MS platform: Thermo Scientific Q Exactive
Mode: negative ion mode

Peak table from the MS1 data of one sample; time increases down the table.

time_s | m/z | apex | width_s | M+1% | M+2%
265 | 168.030 | 4.3e4 | 48 | - | -
265 | 83.050 | 4.2e4 | 11 | - | -
265 | 140.987 | 4.1e4 | 11 | - | -
265 | 405.213 | 4.0e4 | 21 | - | -
265 | 331.140 | 3.9e4 | 9 | - | -
265 | 345.156 | 3.9e4 | 9 | - | -
265 | 224.166 | 3.8e4 | 9 | - | -
265 | 196.025 | 3.6e4 | 32 | - | -
265 | 200.023 | 3.5e4 | 23 | - | -
265 | 151.076 | 3.3e4 | 15 | - | -
265 | 221.155 | 3.2e4 | 23 | - | -
265 | 301.129 | 3.2e4 | 13 | - | -
265 | 225.113 | 3.2e4 | 35 | - | -
265 | 87.003 | 3.1e4 | 7 | - | -
265 | 120.976 | 3.1e4 | 19 | - | -
266 | 124.984 | 3.0e5 | 16 | - | -
266 | 138.988 | 2.9e5 | 27 | - | -
266 | 195.051 | 2.8e5 | 79 | - | -
266 | 259.119 | 2.6e5 | 36 | 12 | -
266 | 141.070 | 2.6e5 | 4 | - | -
266 | 113.061 | 2.6e5 | 12 | - | -
266 | 185.082 | 2.1e5 | 180 | - | -
266 | 215.092 | 2.1e5 | 31 | - | -
266 | 126.012 | 2.0e5 | 11 | - | -
266 | 190.036 | 1.3e5 | 9 | - | -
266 | 217.108 | 1.3e5 | 13 | - | -
266 | 164.042 | 1.2e5 | 41 | - | -
266 | 317.161 | 1.1e5 | 17 | - | -
266 | 291.145 | 9.5e4 | 21 | - | -
266 | 102.020 | 9.5e4 | 11 | - | -
266 | 363.203 | 9.2e4 | 9 | - | -
266 | 198.954 | 7.9e4 | 9 | - | -
266 | 275.114 | 7.5e4 | 19 | - | -
266 | 83.049 | 6.6e4 | 15 | - | -
266 | 303.145 | 6.3e4 | 15 | - | -
266 | 347.171 | 5.8e4 | 15 | - | -
266 | 139.077 | 5.8e4 | 22 | - | -
266 | 271.119 | 5.3e4 | 14 | - | -
266 | 196.011 | 5.0e4 | 10 | - | -
266 | 437.239 | 4.7e4 | 4 | - | -
266 | 178.089 | 4.5e4 | 8 | - | -
266 | 121.072 | 4.4e4 | 55 | - | -
266 | 357.192 | 4.1e4 | 11 | - | -
266 | 212.060 | 4.0e4 | 12 | - | -
266 | 419.229 | 3.9e4 | 14 | - | -
266 | 393.213 | 3.8e4 | 15 | - | -
266 | 152.919 | 3.7e4 | 8 | - | -
266 | 345.192 | 3.5e4 | 18 | - | -
266 | 199.009 | 3.4e4 | 38 | - | -
266 | 283.155 | 3.3e4 | 6 | - | -
266 | 380.156 | 3.3e4 | 17 | - | -
266 | 289.166 | 3.3e4 | 8 | - | -
266 | 197.049 | 3.2e4 | 6 | - | -
266 | 389.218 | 3.1e4 | 12 | - | -
266 | 235.119 | 3.0e4 | 18 | - | -
266 | 138.020 | 3.0e5 | 179 | - | -
266 | 117.069 | 1.1e5 | 12 | - | -
266 | 95.025 | 9.6e4 | 117 | - | -
266 | 191.020 | 8.6e4 | 34 | - | -
266 | 219.087 | 7.7e4 | 21 | - | -
266 | 103.025 | 7.3e4 | 44 | - | -
266 | 281.098 | 4.4e4 | 12 | - | -
266 | 245.139 | 3.7e4 | 17 | - | -
266 | 219.124 | 3.6e4 | 10 | - | -
266 | 287.150 | 3.4e4 | 52 | - | -
266 | 161.884 | 3.3e4 | 13 | - | -
266 | 111.947 | 3.3e4 | 12 | - | -
267 | 123.964 | 3.4e5 | 4 | - | -
267 | 135.971 | 2.0e5 | 34 | - | -
267 | 163.024 | 8.2e4 | 11 | - | -
267 | 83.001 | 5.8e4 | 4 | - | -
267 | 183.037 | 5.1e4 | 14 | - | -
267 | 153.092 | 4.1e4 | 18 | - | -
267 | 191.108 | 3.6e4 | 38 | - | -
267 | 460.330 | 3.4e4 | 19 | - | -
267 | 163.988 | 3.3e4 | 12 | - | -
267 | 227.129 | 3.3e4 | 44 | - | -
267 | 109.030 | 3.2e4 | 44 | - | -
267 | 156.075 | 3.0e4 | 10 | - | -
267 | 159.887 | 1.7e5 | 13 | - | -
267 | 123.057 | 1.3e5 | 123 | - | -
267 | 106.981 | 1.0e5 | 11 | - | -
267 | 275.150 | 7.0e4 | 11 | - | -
267 | 299.150 | 6.2e4 | 10 | - | -
267 | 110.025 | 5.6e4 | 85 | - | -
267 | 85.004 | 4.7e4 | 41 | - | -
267 | 165.067 | 3.7e4 | 14 | - | -
268 | 151.040 | 1.9e5 | 195 | - | -
268 | 121.972 | 1.7e5 | 20 | - | -
268 | 151.051 | 4.6e4 | 22 | - | -
268 | 98.949 | 4.4e4 | 42 | - | -
269 | 139.015 | 5.9e4 | 28 | - | -
269 | 139.051 | 4.0e4 | 27 | - | -
269 | 125.036 | 3.1e4 | 44 | - | -
270 | 148.906 | 1.8e5 | 4 | - | -
271 | 176.984 | 3.8e4 | 43 | - | -
272 | 204.971 | 3.9e4 | 33 | - | -
272 | 179.919 | 5.2e4 | 51 | - | -
273 | 148.906 | 1.6e5 | 2 | - | -
273 | 269.964 | 4.1e4 | 18 | - | -
273 | 514.673 | 3.3e4 | 13 | - | -
273 | 353.007 | 3.0e4 | 17 | - | -
275 | 311.975 | 4.9e4 | 46 | - | -
276 | 148.906 | 1.4e5 | 4 | - | -
276 | 288.014 | 6.8e4 | 38 | - | -
276 | 101.981 | 3.7e4 | 36 | - | -
276 | 144.992 | 3.2e4 | 15 | - | -
276 | 310.997 | 3.2e4 | 14 | - | -
276 | 141.071 | 3.1e5 | 18 | - | -
276 | 254.982 | 1.2e5 | 32 | - | -
277 | 114.936 | 1.7e5 | 4 | - | -
278 | 123.989 | 4.2e4 | 47 | - | -
279 | 120.987 | 3.4e4 | 7 | - | -
279 | 148.906 | 1.4e5 | 5 | - | -
279 | 83.050 | 3.2e4 | 5 | - | -
280 | 525.665 | 4.9e4 | 15 | 67 | -
280 | 302.155 | 3.8e4 | 16 | - | -
281 | 141.071 | 2.7e5 | 8 | - | -
281 | 140.964 | 2.5e5 | 6 | - | -
281 | 203.930 | 3.9e4 | 37 | - | -
281 | 124.052 | 1.7e5 | 4 | - | -
281 | 74.024 | 5.1e4 | 18 | - | -
282 | 182.922 | 1.9e5 | 14 | - | -
282 | 524.657 | 3.5e4 | 12 | - | -
283 | 222.135 | 1.3e5 | 8 | - | -
283 | 168.013 | 4.4e4 | 41 | - | -
284 | 114.936 | 1.6e5 | 12 | - | -
284 | 140.963 | 3.1e5 | 10 | - | -
285 | 160.935 | 2.3e5 | 59 | - | -
285 | 513.665 | 5.0e4 | 13 | - | -
285 | 310.091 | 1.2e5 | 14 | - | -
286 | 182.921 | 1.7e5 | 8 | - | -
286 | 123.964 | 7.4e4 | 2 | - | -
286 | 116.032 | 7.4e4 | 2 | - | -
287 | 124.052 | 1.2e5 | 5 | - | -
288 | 141.071 | 2.9e5 | 3 | - | -
288 | 185.157 | 4.3e4 | 7 | - | -
289 | 105.961 | 6.0e4 | 157 | - | -
290 | 501.665 | 3.1e4 | 15 | - | -
290 | 204.970 | 4.3e4 | 4 | - | -
291 | 103.025 | 4.2e4 | 26 | - | -
293 | 182.921 | 1.8e5 | 4 | - | -
293 | 181.917 | 3.3e4 | 35 | - | -
294 | 248.196 | 5.0e4 | 5 | - | -
295 | 274.068 | 5.4e4 | 29 | - | -
295 | 91.031 | 3.7e4 | 16 | - | -
295 | 247.946 | 5.4e4 | 13 | - | -
295 | 204.970 | 4.7e4 | 6 | - | -
296 | 182.921 | 1.7e5 | 4 | - | -
296 | 86.025 | 3.4e4 | 15 | - | -
297 | 158.910 | 3.0e4 | 7 | - | -
297 | 148.906 | 1.3e5 | 13 | - | -
298 | 242.052 | 6.9e4 | 31 | - | -
298 | 261.067 | 6.8e4 | 32 | - | -
298 | 204.970 | 4.8e4 | 6 | - | -
298 | 116.112 | 3.4e4 | 25 | - | -
301 | 148.906 | 1.1e5 | 3 | - | -
303 | 212.068 | 5.4e4 | 29 | - | -
303 | 123.045 | 3.0e4 | 23 | - | -
304 | 246.056 | 6.1e4 | 33 | - | -
305 | 114.936 | 1.7e5 | 10 | - | -
306 | 148.906 | 1.5e5 | 6 | - | -
306 | 299.069 | 3.6e4 | 28 | - | -
306 | 182.921 | 1.9e5 | 10 | - | -
306 | 143.023 | 1.5e5 | 34 | - | -
306 | 159.869 | 8.7e4 | 61 | - | -
306 | 213.150 | 8.0e4 | 52 | - | -
306 | 213.015 | 7.1e4 | 40 | - | -
306 | 113.989 | 3.0e4 | 42 | - | -
307 | 171.958 | 2.5e5 | 65 | - | -
307 | 173.956 | 9.9e4 | 65 | - | -
307 | 117.038 | 5.4e4 | 27 | - | -
307 | 121.072 | 3.7e4 | 26 | - | -
307 | 92.063 | 3.4e4 | 21 | - | -
308 | 89.043 | 1.8e5 | 29 | - | -
308 | 73.020 | 3.1e4 | 27 | - | -
308 | 122.045 | 3.0e4 | 29 | - | -
309 | 140.963 | 3.5e5 | 8 | - | -
309 | 371.160 | 3.4e5 | 24 | - | -
309 | 211.073 | 3.0e5 | 25 | - | -
309 | 565.229 | 1.8e5 | 12 | - | -
309 | 242.176 | 1.7e5 | 10 | - | -
309 | 182.921 | 1.7e5 | 3 | - | -
309 | 377.130 | 7.8e4 | 21 | - | -
309 | 392.141 | 4.0e4 | 19 | - | -
309 | 148.052 | 3.9e4 | 30 | - | -
309 | 349.082 | 3.6e4 | 32 | - | -
309 | 564.233 | 3.6e4 | 9 | - | -
309 | 249.069 | 3.5e4 | 31 | - | -
309 | 158.939 | 2.4e5 | 58 | - | -
309 | 154.062 | 2.4e5 | 29 | - | -
309 | 289.050 | 1.6e5 | 30 | - | -
309 | 373.126 | 9.2e4 | 10 | - | -
309 | 381.150 | 7.8e4 | 9 | - | -
309 | 377.146 | 7.0e4 | 11 | - | -
309 | 253.086 | 6.4e4 | 17 | - | -
309 | 91.031 | 6.1e4 | 17 | - | -
309 | 475.133 | 5.7e4 | 26 | - | -
309 | 285.001 | 4.9e4 | 13 | - | -
309 | 186.077 | 4.1e4 | 12 | - | -
309 | 351.166 | 3.9e4 | 11 | - | -
309 | 288.054 | 3.8e4 | 31 | - | -
309 | 231.082 | 3.5e4 | 31 | - | -
309 | 158.911 | 3.4e4 | 14 | - | -
309 | 186.113 | 3.1e4 | 11 | - | -
309 | 405.142 | 3.0e4 | 8 | - | -
310 | 131.045 | 8.3e4 | 28 | - | -
310 | 212.835 | 4.4e4 | 24 | - | -
310 | 90.019 | 3.3e5 | 31 | - | -
310 | 378.142 | 2.8e5 | 9 | - | -
310 | 179.056 | 1.3e5 | 29 | - | -
310 | 75.000 | 9.6e4 | 28 | - | -
310 | 185.158 | 8.6e4 | 8 | - | -
310 | 195.077 | 8.3e4 | 6 | - | -
310 | 247.102 | 6.7e4 | 14 | - | -
310 | 123.947 | 5.5e4 | 8 | - | -
310 | 120.987 | 3.7e4 | 16 | - | -
310 | 260.122 | 3.6e4 | 36 | - | -
310 | 173.118 | 3.5e4 | 43 | - | -
310 | 133.992 | 3.3e4 | 7 | - | -
310 | 185.046 | 3.3e4 | 76 | - | -
310 | 104.035 | 3.1e4 | 29 | - | -
310 | 120.057 | 3.1e4 | 7 | - | -
311 | 136.052 | 3.5e5 | 30 | - | -
311 | 220.049 | 1.8e5 | 9 | - | -
311 | 327.100 | 1.5e5 | 30 | - | -
311 | 88.004 | 1.3e5 | 26 | - | -
311 | 183.060 | 9.8e4 | 29 | - | -
311 | 100.031 | 9.2e4 | 29 | - | -
311 | 246.101 | 7.3e4 | 25 | - | -
311 | 83.001 | 6.2e4 | 11 | - | -
311 | 222.047 | 5.9e4 | 10 | - | -
311 | 215.033 | 5.3e4 | 10 | - | -
311 | 144.012 | 4.2e4 | 13 | - | -
311 | 183.069 | 3.9e4 | 14 | - | -
311 | 352.046 | 3.5e4 | 29 | - | -
311 | 84.009 | 3.3e4 | 80 | - | -
311 | 287.150 | 3.1e4 | 27 | - | -
312 | 138.860 | 1.5e5 | 27 | - | -
312 | 156.027 | 6.5e4 | 33 | - | -
312 | 166.062 | 5.3e4 | 29 | - | -
312 | 257.139 | 4.3e4 | 31 | - | -
312 | 199.805 | 3.2e4 | 13 | - | -
312 | 128.035 | 3.4e5 | 24 | - | -
312 | 136.862 | 1.9e5 | 45 | - | -
312 | 245.103 | 9.4e4 | 21 | - | -
312 | 187.061 | 9.2e4 | 29 | - | -
312 | 130.051 | 7.2e4 | 27 | - | -
312 | 197.808 | 6.6e4 | 12 | - | -
312 | 210.076 | 6.5e4 | 26 | - | -
312 | 221.800 | 6.5e4 | 23 | - | -
312 | 314.946 | 6.0e4 | 28 | - | -
312 | 192.958 | 5.3e4 | 11 | - | -
312 | 219.037 | 5.3e4 | 7 | - | -
312 | 160.842 | 5.1e4 | 6 | - | -
312 | 77.015 | 4.8e4 | 29 | - | -
312 | 195.811 | 4.8e4 | 9 | - | -
312 | 87.027 | 4.2e4 | 27 | - | -
312 | 349.187 | 4.1e4 | 17 | - | -
312 | 248.973 | 3.9e4 | 25 | - | -
312 | 239.077 | 3.8e4 | 29 | - | -
312 | 485.634 | 3.8e4 | 5 | - | -
312 | 176.981 | 3.1e4 | 4 | - | -
313 | 114.936 | 2.9e5 | 12 | - | -
313 | 247.068 | 2.6e5 | 31 | - | -
313 | 118.970 | 1.7e5 | 12 | - | -
313 | 277.129 | 1.5e5 | 23 | - | -
313 | 250.076 | 1.4e5 | 27 | - | -
313 | 244.094 | 1.2e5 | 27 | - | -
313 | 267.079 | 9.3e4 | 27 | - | -
313 | 184.996 | 8.4e4 | 14 | - | -
313 | 115.004 | 6.7e4 | 8 | - | -
313 | 243.082 | 6.4e4 | 28 | - | -
313 | 331.097 | 4.9e4 | 20 | - | -
313 | 162.839 | 4.4e4 | 11 | - | -
313 | 98.967 | 3.3e4 | 20 | - | -
313 | 218.103 | 3.3e4 | 12 | - | -
313 | 132.013 | 3.1e4 | 12 | - | -
313 | 416.142 | 3.1e4 | 32 | - | -
313 | 175.061 | 1.0e5 | 30 | - | -
313 | 83.049 | 7.4e4 | 20 | - | -
313 | 118.023 | 4.6e4 | 24 | - | -
313 | 409.103 | 4.2e4 | 20 | - | -
313 | 84.022 | 3.8e4 | 21 | - | -
313 | 225.796 | 3.7e4 | 15 | - | -
313 | 225.027 | 3.6e4 | 31 | - | -
313 | 219.010 | 3.5e4 | 10 | - | -
313 | 130.135 | 3.2e4 | 12 | - | -
314 | 179.038 | 1.9e5 | 14 | - | -
314 | 145.087 | 5.7e4 | 37 | - | -
314 | 191.092 | 5.0e4 | 27 | - | -
314 | 159.103 | 4.7e4 | 180 | - | -
314 | 80.917 | 3.2e4 | 64 | - | -
314 | 103.004 | 3.1e5 | 26 | - | -
314 | 267.999 | 5.9e4 | 15 | - | -
314 | 223.798 | 5.5e4 | 23 | - | -
314 | 86.025 | 4.8e4 | 18 | - | -
314 | 100.023 | 3.9e4 | 21 | - | -
314 | 229.144 | 3.3e4 | 20 | - | -
314 | 130.040 | 3.3e4 | 21 | - | -
315 | 243.124 | 9.3e4 | 29 | - | -
315 | 147.030 | 8.8e4 | 26 | - | -
315 | 217.108 | 7.2e4 | 19 | - | -
315 | 83.001 | 7.0e4 | 18 | - | -
315 | 123.858 | 6.1e4 | 18 | - | -
315 | 125.855 | 4.5e4 | 23 | - | -
315 | 134.815 | 3.9e4 | 24 | - | -
315 | 132.819 | 3.8e4 | 27 | - | -
315 | 144.030 | 3.6e4 | 24 | - | -
315 | 216.099 | 3.6e4 | 8 | - | -
315 | 205.051 | 3.1e4 | 29 | - | -
316 | 116.935 | 1.4e5 | 28 | - | -
316 | 134.036 | 3.5e4 | 38 | - | -
316 | 144.992 | 3.5e4 | 48 | - | -
316 | 145.014 | 5.2e4 | 26 | - | -
316 | 125.018 | 3.4e4 | 15 | - | -
317 | 163.908 | 5.0e4 | 21 | - | -
317 | 215.129 | 3.0e4 | 27 | - | -
317 | 141.070 | 3.5e5 | 3 | - | -
317 | 72.993 | 5.5e4 | 61 | - | -
318 | 76.012 | 3.5e4 | 28 | - | -
318 | 172.098 | 3.0e4 | 21 | - | -
319 | 102.056 | 6.4e4 | 26 | - | -
320 | 114.936 | 2.9e5 | 8 | - | -
321 | 182.922 | 1.5e5 | 12 | - | -
321 | 96.970 | 1.2e5 | 24 | - | -
321 | 123.989 | 3.7e4 | 14 | - | -
322 | 131.035 | 1.9e5 | 24 | - | -
322 | 94.972 | 6.6e4 | 48 | - | -
322 | 74.024 | 6.1e4 | 22 | - | -
322 | 183.898 | 3.5e4 | 21 | - | -
322 | 123.947 | 3.0e4 | 4 | - | -
322 | 148.906 | 1.2e5 | 16 | - | -
322 | 236.971 | 8.8e4 | 31 | - | -
322 | 232.975 | 6.3e4 | 35 | - | -
323 | 116.035 | 1.1e5 | 25 | - | -
323 | 214.833 | 3.5e4 | 26 | - | -
324 | 188.056 | 1.4e5 | 23 | - | -
325 | 127.997 | 1.0e5 | 30 | - | -
325 | 83.050 | 3.7e4 | 13 | - | -
325 | 305.023 | 1.3e5 | 40 | - | -
325 | 224.803 | 1.1e5 | 29 | - | -
325 | 157.871 | 1.1e5 | 63 | - | -
325 | 204.971 | 9.0e4 | 17 | - | -
325 | 387.026 | 4.8e4 | 27 | - | -
325 | 198.954 | 3.1e4 | 10 | - | -
326 | 182.921 | 1.7e5 | 8 | - | -
326 | 299.006 | 1.5e5 | 24 | - | -
326 | 263.012 | 8.1e4 | 17 | - | -
326 | 283.029 | 8.0e4 | 21 | - | -
326 | 137.905 | 5.0e4 | 23 | - | -
326 | 368.977 | 3.6e4 | 15 | - | -
326 | 148.906 | 1.4e5 | 3 | - | -
326 | 119.947 | 3.7e4 | 20 | - | -
326 | 365.032 | 3.0e4 | 10 | - | -
327 | 114.936 | 2.5e5 | 2 | - | -
327 | 157.872 | 2.0e5 | 63 | - | -
327 | 328.984 | 7.9e4 | 18 | - | -
327 | 286.974 | 7.7e4 | 11 | - | -
327 | 215.838 | 4.4e4 | 29 | - | -
327 | 132.982 | 3.4e4 | 11 | - | -
328 | 143.991 | 2.5e5 | 14 | - | -
328 | 127.001 | 2.4e5 | 95 | - | -
328 | 202.029 | 8.0e4 | 27 | - | -
328 | 345.016 | 5.2e4 | 23 | - | -
328 | 338.999 | 3.2e4 | 11 | - | -
328 | 140.963 | 3.1e5 | 3 | - | -
328 | 234.976 | 2.3e5 | 34 | - | -
328 | 246.981 | 1.7e5 | 12 | - | -
328 | 181.009 | 9.7e4 | 13 | - | -
328 | 226.801 | 5.1e4 | 18 | - | -
328 | 256.996 | 4.5e4 | 12 | - | -
328 | 270.942 | 4.3e4 | 12 | - | -
328 | 224.023 | 4.0e4 | 30 | - | -
328 | 381.009 | 3.8e4 | 22 | - | -
328 | 100.926 | 3.4e4 | 17 | - | -
329 | 174.992 | 2.4e5 | 24 | - | -
329 | 220.996 | 6.0e4 | 28 | - | -
329 | 130.059 | 5.5e4 | 31 | - | -
329 | 99.926 | 3.1e5 | 12 | - | -
329 | 143.916 | 2.9e5 | 11 | - | -
329 | 165.019 | 3.5e4 | 20 | - | -
330 | 92.975 | 1.8e5 | 102 | - | -
330 | 184.919 | 8.2e4 | 62 | - | -
330 | 262.955 | 7.8e4 | 2 | - | -
330 | 133.051 | 7.6e4 | 27 | - | -
330 | 144.067 | 7.4e4 | 28 | - | -
330 | 142.996 | 4.3e4 | 10 | - | -
330 | 101.981 | 4.1e4 | 13 | - | -
330 | 344.958 | 3.8e4 | 3 | - | -
331 | 135.030 | 2.4e5 | 7 | - | -
331 | 127.040 | 1.6e5 | 178 | - | -
331 | 165.041 | 9.6e4 | 13 | - | -
331 | 99.047 | 6.2e4 | 14 | - | -
331 | 235.119 | 3.5e4 | 38 | - | -
331 | 141.000 | 3.3e4 | 5 | - | -
331 | 156.912 | 1.4e5 | 3 | - | -
331 | 124.052 | 6.6e4 | 33 | - | -
331 | 158.911 | 4.9e4 | 4 | - | -
331 | 124.040 | 4.0e4 | 30 | - | -
